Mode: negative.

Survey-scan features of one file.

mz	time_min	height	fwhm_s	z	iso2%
923.992	1.51	7.5e1	5	-	-
515.989	1.51	7.3e1	4	-	-
1030.928	1.51	7.0e1	5	-	-
495.953	1.51	5.9e1	5	-	-
178.012	1.51	5.8e1	6	-	-
290.979	1.51	5.3e1	4	-	-
440.676	1.51	5.2e1	9	-	-
649.949	1.51	5.0e1	5	-	-
558.910	1.51	4.8e1	7	-	-
879.080	1.51	4.4e1	4	-	-
752.961	1.51	3.7e1	4	-	-
986.906	1.51	3.6e1	4	-	-
491.951	1.53	3.3e2	6	1	62
530.951	1.53	1.5e2	6	-	-
661.890	1.53	6.3e1	6	1	-
437.715	1.53	6.0e1	9	-	-
1073.862	1.53	5.9e1	6	-	-
643.862	1.53	5.3e1	7	-	-
635.838	1.53	5.2e1	7	-	-
359.930	1.53	4.8e1	6	-	-
607.958	1.58	2.6e2	5	1	63
164.889	1.60	1.1e2	112	-	-
254.889	1.60	9.2e1	9	-	-
305.778	1.60	6.0e1	57	-	-
429.812	1.60	5.8e1	10	-	-
308.776	1.60	5.7e1	46	-	-
690.867	1.62	2.9e2	8	-	-
162.887	1.62	2.0e2	640	-	-
156.890	1.62	1.1e2	137	-	-
576.857	1.62	1.0e2	8	-	-
445.926	1.62	8.8e1	7	1	-
302.778	1.62	7.4e1	112	-	-
262.892	1.62	7.1e1	7	-	-
628.789	1.62	4.9e1	6	-	-
395.931	1.62	4.7e1	7	-	-
300.787	1.62	4.3e1	8	-	-
497.858	1.62	4.2e1	8	-	-
301.778	1.62	4.1e1	19	-	-
402.935	1.63	5.5e2	8	1	49
515.935	1.63	3.1e2	6	1	-
114.999	1.63	2.2e2	7	-	-
260.887	1.63	1.6e2	9	-	-
571.851	1.63	1.4e2	7	-	-
574.856	1.63	1.3e2	7	-	-
288.923	1.63	1.2e2	6	-	-
304.778	1.63	8.6e1	98	-	-
198.947	1.63	7.9e1	7	-	-
170.916	1.63	7.9e1	8	-	-
244.933	1.63	6.8e1	5	-	-
248.932	1.63	5.8e1	56	-	-
530.808	1.63	5.3e1	8	-	-
242.876	1.63	5.2e1	8	-	-
303.778	1.63	4.8e1	34	-	-
578.861	1.63	4.3e1	6	-	-
404.775	1.63	3.9e1	9	-	-
696.859	1.63	3.6e1	7	-	-
286.927	1.65	2.8e2	7	-	-
692.865	1.65	2.3e2	7	1	41
159.889	1.65	1.3e2	322	-	-
258.886	1.65	1.2e2	9	-	-
242.937	1.65	1.1e2	7	-	-
572.861	1.65	9.9e1	6	-	-
257.887	1.65	8.5e1	8	-	-
154.959	1.65	8.5e1	8	-	-
400.935	1.65	8.3e1	7	-	-
284.924	1.65	7.9e1	8	1	-
316.807	1.65	7.3e1	8	-	-
414.862	1.65	7.1e1	11	-	-
256.888	1.65	6.1e1	8	-	-
250.936	1.65	5.5e1	46	-	-
406.929	1.65	5.0e1	6	-	-
434.817	1.65	4.9e1	11	-	-
720.748	1.65	4.7e1	6	-	-
371.932	1.65	4.1e1	6	-	-
246.931	1.67	6.1e1	38	-	-
417.941	1.67	6.0e1	7	-	-
620.863	1.67	5.3e1	10	-	-
604.745	1.67	4.3e1	8	-	-
325.932	1.67	4.1e1	7	-	-
313.811	1.67	4.0e1	7	-	-
239.875	1.67	3.8e1	8	-	-
460.849	1.68	4.1e1	12	-	-
763.202	1.84	9.2e1	8	-	-
611.126	1.85	1.3e2	5	-	-
513.132	1.87	1.7e2	4	-	-
306.778	1.89	6.3e1	32	-	-
645.175	1.94	1.1e2	4	-	-
763.195	1.94	1.0e2	5	-	-
450.041	1.97	2.6e3	5	-	-
452.044	1.97	6.7e2	5	-	-
451.050	1.97	6.3e2	5	-	-
505.963	1.97	1.6e2	4	-	-
386.048	1.97	8.6e1	5	-	-
577.925	1.97	7.6e1	5	-	-
454.042	1.97	6.4e1	3	-	-
655.881	1.97	5.9e1	4	-	-
544.966	1.97	5.1e1	5	-	-
575.922	1.97	5.0e1	4	-	-
647.185	1.99	5.4e1	4	-	-
685.164	2.02	6.2e1	8	-	-
